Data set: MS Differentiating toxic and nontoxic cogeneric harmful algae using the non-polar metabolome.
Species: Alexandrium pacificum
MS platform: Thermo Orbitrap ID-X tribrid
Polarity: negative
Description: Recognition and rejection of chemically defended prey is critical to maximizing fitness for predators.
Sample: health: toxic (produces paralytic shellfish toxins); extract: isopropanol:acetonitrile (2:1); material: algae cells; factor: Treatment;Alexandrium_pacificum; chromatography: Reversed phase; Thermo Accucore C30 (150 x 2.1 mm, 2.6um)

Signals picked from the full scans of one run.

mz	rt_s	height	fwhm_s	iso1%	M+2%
627.484	144	7.4e5	6	41	-
787.477	144	7.0e5	3	-	-
173.435	144	6.7e5	7	-	-
494.394	144	6.7e5	4	-	-
591.463	144	6.4e5	12	-	-
751.536	144	6.2e5	7	-	-
795.563	144	5.5e5	8	-	-
767.532	144	4.9e5	25	-	-
585.473	144	4.5e5	6	-	-
583.494	144	4.3e5	6	-	-
619.457	144	3.8e5	4	-	-
869.473	144	3.6e5	6	-	-
727.537	144	3.6e5	12	-	-
759.451	144	3.5e5	5	-	-
837.610	144	3.4e5	7	-	-
905.494	144	3.4e5	4	-	-
865.605	144	3.1e5	8	-	-
593.442	145	1.1e6	6	39	-
597.473	145	1.0e6	7	41	-
683.510	145	9.5e5	6	-	-
724.459	145	9.3e5	3	45	-
685.435	145	9.3e5	4	46	-
635.489	145	9.1e5	5	39	-
669.495	145	8.9e5	6	-	-
353.306	145	8.1e5	3	-	-
693.495	145	7.9e5	6	-	-
297.244	145	7.8e5	3	-	-
737.557	145	7.8e5	12	-	-
525.454	145	7.6e5	4	-	-
399.312	145	7.5e5	5	-	-
728.450	145	7.4e5	3	-	-
707.547	145	7.3e5	5	-	-
707.510	145	7.3e5	7	-	-
737.521	145	7.1e5	6	-	-
781.584	145	6.8e5	6	-	-
663.484	145	6.8e5	6	-	-
721.526	145	6.7e5	7	-	-
725.521	145	6.4e5	7	66	-
529.368	145	6.2e5	4	-	-
739.537	145	6.1e5	7	70	-
753.552	145	6.1e5	7	-	-
1020.562	145	6.0e5	10	-	-
563.431	145	5.9e5	6	-	-
711.541	145	5.8e5	4	-	-
735.542	145	5.7e5	7	-	-
677.500	145	5.6e5	6	-	-
613.468	145	5.5e5	7	-	-
767.568	145	5.4e5	7	59	-
921.526	145	5.4e5	6	71	-
779.568	145	5.3e5	7	56	-
765.552	145	5.3e5	7	-	-
805.488	145	5.1e5	4	-	-
638.508	145	4.9e5	6	-	-
430.195	145	4.7e5	4	-	-
779.531	145	4.6e5	7	-	-
749.521	145	4.6e5	7	-	-
649.468	145	4.5e5	15	-	-
809.579	145	4.5e5	7	-	-
413.364	145	4.5e5	3	-	-
484.373	145	4.5e5	6	-	-
793.584	145	4.3e5	8	-	-
367.243	145	4.2e5	3	-	-
647.489	145	4.2e5	5	-	-
691.515	145	4.1e5	7	-	-
811.594	145	3.8e5	7	-	-
807.563	145	3.8e5	7	-	-
705.531	145	3.8e5	7	-	-
795.599	145	3.7e5	7	-	-
835.594	145	3.6e5	7	-	-
793.547	145	3.6e5	8	-	-
397.296	145	3.6e5	5	-	-
837.573	145	3.4e5	8	-	-
753.459	145	3.3e5	17	-	-
633.509	145	3.3e5	5	-	-
809.615	145	3.1e5	5	-	-
755.568	145	3.1e5	14	-	-
777.589	145	2.9e5	9	-	-
895.544	145	2.9e5	10	-	-
853.605	145	2.8e5	8	-	-
713.521	145	2.7e5	10	-	-
851.589	145	2.6e5	4	-	-
681.531	145	1.0e6	12	-	-
397.369	145	8.9e5	5	-	-
590.369	145	8.0e5	3	-	-
899.585	145	6.9e5	4	65	-
641.499	145	6.9e5	6	-	-
577.447	145	6.6e5	5	-	-
454.362	145	6.5e5	5	-	-
655.515	145	5.8e5	7	-	-
1012.929	145	5.6e5	6	-	-
530.353	145	5.4e5	2	-	-
725.557	145	5.3e5	7	-	-
609.400	145	5.0e5	4	-	-
173.436	145	4.6e5	7	-	-
533.422	145	4.3e5	6	-	-
763.537	145	4.1e5	8	-	-
749.557	145	4.0e5	8	-	-
719.510	145	3.9e5	3	-	-
825.574	145	3.8e5	14	-	-
823.594	145	3.7e5	8	-	-
807.599	145	3.4e5	8	-	-
839.589	145	3.3e5	10	-	-
722.565	145	2.8e5	4	-	-
156.981	145	2.7e5	8	-	-
391.262	146	7.4e5	3	-	-
159.975	146	6.9e5	7	-	-
501.315	146	6.8e5	4	-	-
692.552	146	6.0e5	2	-	-
605.478	146	4.9e5	10	-	-
377.268	146	4.6e5	6	-	-
545.363	146	4.4e5	7	-	-
694.534	146	3.7e5	6	-	-
719.547	146	2.9e5	8	-	-
913.561	146	1.1e6	3	58	30
959.566	146	9.3e5	3	61	-
867.559	146	6.4e5	5	-	-
857.506	146	6.2e5	4	-	-
883.590	146	4.9e5	6	-	-
665.406	146	4.6e5	5	-	-
683.546	146	3.9e5	7	-	-
684.513	146	3.7e5	8	-	-
797.579	146	2.3e5	9	-	-
592.466	146	2.2e5	8	-	-
434.305	147	1.1e6	6	-	-
746.470	147	9.1e5	3	46	-
444.333	147	8.4e5	6	-	-
962.932	147	6.9e5	7	-	-
949.538	147	6.3e5	2	-	-
455.211	147	5.8e5	2	-	-
951.534	147	3.8e5	3	-	-
545.399	147	3.7e5	3	-	-
741.552	147	3.6e5	17	-	-
665.355	147	3.3e5	6	-	-
925.476	147	2.5e5	4	-	-
803.474	147	2.1e5	9	-	-
752.540	147	2.0e5	9	-	-
576.354	148	5.0e5	3	-	-
441.203	148	7.3e5	3	-	-
469.427	148	4.6e5	4	-	-
953.549	148	3.8e5	8	-	-
621.377	148	3.7e5	3	-	-
609.346	148	3.0e5	4	-	-
669.403	148	2.7e5	4	-	-
547.438	148	1.9e5	7	-	-
952.545	149	6.6e5	4	110	-
447.276	149	1.9e5	8	-	-
1860.093	149	3.4e5	7	98	-
405.268	149	3.2e5	3	-	-
989.486	149	2.9e5	4	70	-
657.375	150	8.6e5	4	48	-
808.477	150	8.0e5	4	47	40
948.585	150	6.8e5	6	53	-
848.553	150	3.7e5	4	-	-
812.517	150	3.6e5	6	-	-
929.542	150	2.9e5	6	-	-
933.593	150	2.6e5	5	-	-
903.526	150	2.0e5	3	-	-
828.463	150	1.9e5	4	-	-
325.275	150	1.0e6	6	24	-
631.396	150	6.8e5	3	-	-
701.402	150	6.1e5	4	47	-
845.472	150	5.9e5	3	58	-
667.421	150	3.5e5	6	-	-
744.454	150	3.4e5	3	-	-
742.444	150	2.9e5	3	-	-
780.608	150	2.1e5	3	-	-
899.517	150	2.0e5	4	-	-
805.584	150	2.0e5	3	-	-
578.450	150	1.8e5	3	-	-
765.435	151	8.4e5	3	50	-
1062.926	151	4.7e5	7	-	-
409.369	151	4.6e5	6	-	-
403.265	151	4.1e5	5	-	-
897.570	151	4.1e5	5	55	-
883.554	151	3.9e5	4	-	-
794.587	151	2.4e5	5	-	-
761.467	151	2.3e5	7	-	-
431.338	151	1.8e5	2	-	-
807.494	151	1.0e6	3	40	-
517.310	151	7.3e5	3	-	-
564.354	151	6.2e5	4	36	-
525.254	151	5.6e5	3	-	-
657.354	151	5.4e5	3	-	-
311.259	151	3.8e5	6	-	-
821.615	151	3.3e5	4	-	-
706.535	151	2.3e5	3	-	-
825.610	151	2.2e5	13	-	-
682.461	151	2.1e5	8	-	-
667.388	151	2.1e5	6	-	-
685.526	151	2.0e5	4	-	-
712.509	151	1.9e5	6	-	-
411.384	151	1.8e5	6	-	-
1465.969	151	1.8e5	9	-	-
524.405	151	1.7e5	4	-	-
678.503	151	1.7e5	6	-	-
796.603	151	1.6e5	8	-	-
735.505	151	1.5e5	3	-	-
527.339	152	9.4e5	4	35	-
735.451	152	6.5e5	4	56	-
581.514	152	4.3e5	11	-	-
772.454	152	3.6e5	3	-	-
881.636	152	2.9e5	8	74	-
1075.560	152	2.7e5	3	104	-
581.329	152	2.7e5	3	-	-
555.329	152	2.5e5	2	-	-
613.504	152	1.9e5	2	-	-
665.536	153	8.0e5	4	-	-
499.365	153	7.5e5	5	31	-
805.478	153	6.4e5	3	59	-
523.474	153	6.1e5	9	44	-
951.553	153	3.0e5	2	-	-
535.402	153	2.4e5	5	-	-
772.501	153	2.3e5	3	-	-
829.475	153	2.3e5	3	-	-
1137.586	153	2.3e5	3	-	-
641.107	153	2.0e5	3	-	-
766.556	153	1.9e5	10	-	-
705.495	153	1.8e5	6	-	-
410.372	153	1.4e5	4	-	-
839.564	153	1.0e6	4	53	-
491.411	153	7.2e5	7	52	-
855.596	153	2.8e5	4	-	-
684.451	153	2.3e5	3	-	-
671.391	153	2.0e5	4	-	-
668.425	153	1.4e5	6	-	-
685.432	154	6.2e5	8	51	-
650.463	154	6.0e5	4	41	-
655.442	154	3.9e5	3	-	-
949.517	154	3.4e5	4	62	-
876.585	154	1.9e5	7	-	-
830.564	154	1.8e5	2	-	-
684.477	154	1.8e5	4	-	-
522.462	154	3.0e5	8	-	-
961.517	154	2.9e5	3	-	-
679.442	154	1.9e5	3	-	-
710.435	155	2.8e5	5	-	-
1902.034	155	2.2e5	2	111	-
1365.976	155	1.4e5	4	-	-
963.488	155	4.6e5	3	45	-
669.437	155	2.2e5	4	-	-
1041.505	156	7.8e5	4	54	-
590.427	156	2.0e5	2	-	-
767.477	156	1.4e5	3	-	-
709.433	156	5.6e5	6	-	-
869.574	156	5.0e5	4	55	-
581.351	156	3.7e5	4	-	-
529.366	156	2.8e5	4	-	-
651.446	156	1.8e5	8	-	-
665.536	157	1.1e6	4	54	-
421.369	157	3.2e5	4	-	-
475.328	157	3.1e5	3	-	-
698.529	157	2.8e5	4	-	-
1162.919	157	2.7e5	4	-	-
896.538	157	2.5e5	2	-	-
777.552	157	2.4e5	3	-	-
709.599	157	2.3e5	5	-	-
738.597	157	2.3e5	3	-	-
670.534	157	1.9e5	2	-	-
726.561	157	1.7e5	6	-	-
669.567	157	1.7e5	7	-	-
525.445	157	1.6e5	6	-	-
507.443	157	1.1e6	4	-	-
555.462	157	1.1e6	4	44	-
375.315	157	1.1e6	2	-	-
651.520	157	1.0e6	4	51	-
483.443	157	9.8e5	3	-	-
425.400	157	9.8e5	4	26	-
521.459	157	9.1e5	8	-	-
505.427	157	8.9e5	3	29	-
549.454	157	8.5e5	17	45	-
583.494	157	8.5e5	4	32	-
498.425	157	7.7e5	10	-	-
695.547	157	7.7e5	4	49	-
653.536	157	7.2e5	5	44	-
679.552	157	6.9e5	3	36	-
159.975	157	6.6e5	3	-	-
381.337	157	6.6e5	3	-	-
635.525	157	6.4e5	6	-	-
594.482	157	5.8e5	4	-	-
721.562	157	5.7e5	6	-	-
751.573	157	5.3e5	4	45	-
563.468	157	5.0e5	12	50	-
881.509	157	4.9e5	6	-	-
739.573	157	4.8e5	4	-	-
536.441	157	4.8e5	4	-	-
779.604	157	4.7e5	4	75	-
611.525	157	4.7e5	3	57	-
705.567	157	4.4e5	3	-	-
682.534	157	4.4e5	5	-	-
625.541	157	3.7e5	4	-	-
708.550	157	3.6e5	5	-	-
459.362	157	3.4e5	3	-	-
738.561	157	3.3e5	5	-	-
793.620	157	3.2e5	4	-	-
1112.922	157	3.2e5	6	-	-
299.099	157	3.0e5	6	-	-
724.581	157	2.7e5	10	-	-
711.578	157	2.7e5	5	-	-
535.474	157	2.6e5	6	-	-
689.536	157	2.5e5	7	-	-
767.451	157	2.5e5	4	-	-
823.631	157	2.5e5	7	-	-
705.458	157	2.4e5	8	-	-
733.562	157	2.4e5	10	-	-
895.652	157	2.3e5	3	-	-
837.646	157	2.2e5	15	-	-
443.338	157	2.0e5	8	-	-
794.587	157	2.0e5	5	-	-
441.395	157	2.0e5	5	-	-
736.545	157	2.0e5	5	-	-
879.657	157	2.0e5	16	-	-
637.432	157	1.8e5	9	-	-
879.621	157	1.6e5	4	-	-
582.518	157	1.5e5	11	-	-
569.442	158	1.0e6	3	-	-
539.469	158	9.9e5	4	-	-
553.483	158	9.1e5	4	34	-
649.505	158	7.6e5	4	34	-
610.513	158	7.5e5	4	-	-
693.531	158	7.0e5	4	-	-
667.552	158	6.6e5	11	48	-
709.562	158	6.6e5	4	54	-
231.932	158	6.1e5	3	-	-
663.520	158	5.7e5	4	54	-
356.158	158	5.4e5	3	-	-
765.589	158	5.1e5	10	-	-
677.536	158	4.8e5	3	43	-
766.592	158	4.1e5	3	-	-
452.383	158	4.0e5	4	-	-
567.499	158	4.0e5	4	-	-
763.573	158	3.9e5	4	43	-
767.511	158	3.5e5	4	-	-
622.513	158	3.5e5	4	-	-
753.589	158	3.4e5	4	-	-
883.591	158	3.4e5	4	60	-
712.545	158	3.3e5	4	-	-
749.594	158	3.1e5	20	-	-
835.631	158	3.1e5	4	-	-
751.609	158	2.8e5	4	-	-
668.482	158	2.8e5	4	-	-
807.451	158	2.5e5	3	-	-
156.981	158	2.4e5	3	-	-
782.587	158	2.2e5	5	-	-
367.285	158	2.2e5	7	-	-
808.603	158	2.1e5	8	-	-
877.641	158	2.1e5	4	-	-
594.518	158	2.0e5	6	-	-
613.504	158	1.9e5	12	-	-
678.495	158	1.9e5	3	-	-
1012.929	158	1.8e5	4	-	-
771.427	158	1.7e5	7	-	-
797.615	158	1.6e5	9	-	-
711.448	159	6.1e5	8	-	-
1014.535	159	5.1e5	4	-	-
697.562	159	4.0e5	4	-	-
587.408	159	4.0e5	2	-	-
851.626	159	3.2e5	4	-	-
619.494	159	3.2e5	6	-	-
692.555	159	3.1e5	4	-	-
735.578	159	3.1e5	5	56	-
353.163	159	2.3e5	3	-	-
741.589	159	2.0e5	7	-	-
929.527	159	8.7e5	4	-	-
899.585	159	6.9e5	3	49	-
698.485	159	5.7e5	4	37	-
1089.511	159	4.7e5	4	-	-
1185.768	159	4.5e5	2	56	-
597.390	159	3.4e5	4	-	-
882.513	159	3.1e5	7	-	-
895.554	159	3.1e5	6	73	-
917.605	159	2.1e5	4	-	-
255.233	160	8.4e5	4	-	-
755.474	160	4.5e5	6	-	-
927.634	160	9.2e5	4	55	30
1689.972	160	6.1e5	4	106	59
902.549	160	2.5e5	4	66	-
992.522	160	2.0e5	3	-	-
635.452	160	1.8e5	6	-	-
966.918	160	1.6e5	2	-	-
883.467	161	2.9e5	5	66	-
783.436	161	2.1e5	3	-	-
465.305	161	3.2e5	4	-	-
756.478	161	2.0e5	6	-	-
953.650	161	1.6e5	4	-	-
479.338	162	6.9e5	4	-	-
687.448	162	6.0e5	5	-	-
281.249	162	4.9e5	4	-	-
838.605	162	3.4e5	3	-	-
767.604	162	2.3e5	17	-	-
627.520	162	2.2e5	5	-	-
577.483	163	1.0e6	5	48	-
439.416	163	8.4e5	4	24	-
719.453	163	7.4e5	6	45	-
667.515	163	6.5e5	7	-	-
838.496	163	5.9e5	3	39	-
522.381	163	5.8e5	4	29	-
597.510	163	4.9e5	7	55	-
527.396	163	4.4e5	4	-	-
1303.670	163	4.2e5	3	69	-
1017.472	163	3.0e5	3	-	-
